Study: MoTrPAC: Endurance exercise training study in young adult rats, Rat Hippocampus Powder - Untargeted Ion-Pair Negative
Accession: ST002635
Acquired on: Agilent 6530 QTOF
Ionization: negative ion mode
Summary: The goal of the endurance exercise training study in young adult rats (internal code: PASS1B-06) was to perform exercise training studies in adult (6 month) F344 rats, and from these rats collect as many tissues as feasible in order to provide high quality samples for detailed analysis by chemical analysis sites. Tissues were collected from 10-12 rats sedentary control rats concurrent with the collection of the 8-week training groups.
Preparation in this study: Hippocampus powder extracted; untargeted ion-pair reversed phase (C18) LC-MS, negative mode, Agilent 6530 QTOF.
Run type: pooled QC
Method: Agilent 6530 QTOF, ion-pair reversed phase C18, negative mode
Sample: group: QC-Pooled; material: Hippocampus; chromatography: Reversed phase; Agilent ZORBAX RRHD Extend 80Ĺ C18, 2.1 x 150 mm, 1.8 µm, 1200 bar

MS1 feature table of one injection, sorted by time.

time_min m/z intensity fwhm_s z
2.34 447.279 1.6e3 5 -
2.34 830.418 1.4e3 6 -
2.34 771.299 1.3e3 10 -
2.34 600.151 1.3e3 12 -
2.34 759.349 1.2e3 7 -
2.34 753.227 1.1e3 6 -
2.34 114.934 1.1e3 26 -
2.34 529.082 1.1e3 7 -
2.34 124.008 1.1e3 18 -
2.34 705.131 1.0e3 10 -
2.36 130.944 3.3e3 32 -
2.36 720.266 3.1e3 10 1
2.36 295.204 2.7e3 10 -
2.36 702.295 2.7e3 10 -
2.36 558.163 2.5e3 9 -
2.36 606.270 2.1e3 12 -
2.36 460.236 2.0e3 8 -
2.36 748.416 1.9e3 8 -
2.36 541.131 1.6e3 14 -
2.36 724.280 1.5e3 4 -
2.36 760.367 1.4e3 6 -
2.36 594.130 1.3e3 19 -
2.36 496.118 1.3e3 13 -
2.36 200.057 1.3e3 9 -
2.36 665.304 1.3e3 5 -
2.36 383.142 1.2e3 9 -
2.36 611.177 1.1e3 16 -
2.36 855.368 1.1e3 9 -
2.36 534.219 1.1e3 9 -
2.36 538.217 1.1e3 5 -
2.36 700.225 1.1e3 7 -
2.36 808.288 1.0e3 10 -
2.37 448.282 4.4e3 8 -
2.37 365.170 3.6e3 10 -
2.37 601.358 3.6e3 8 -
2.37 524.266 3.5e3 10 -
2.37 589.320 3.3e3 6 -
2.37 561.171 3.1e3 8 1
2.37 430.224 2.7e3 9 -
2.37 708.313 2.6e3 10 -
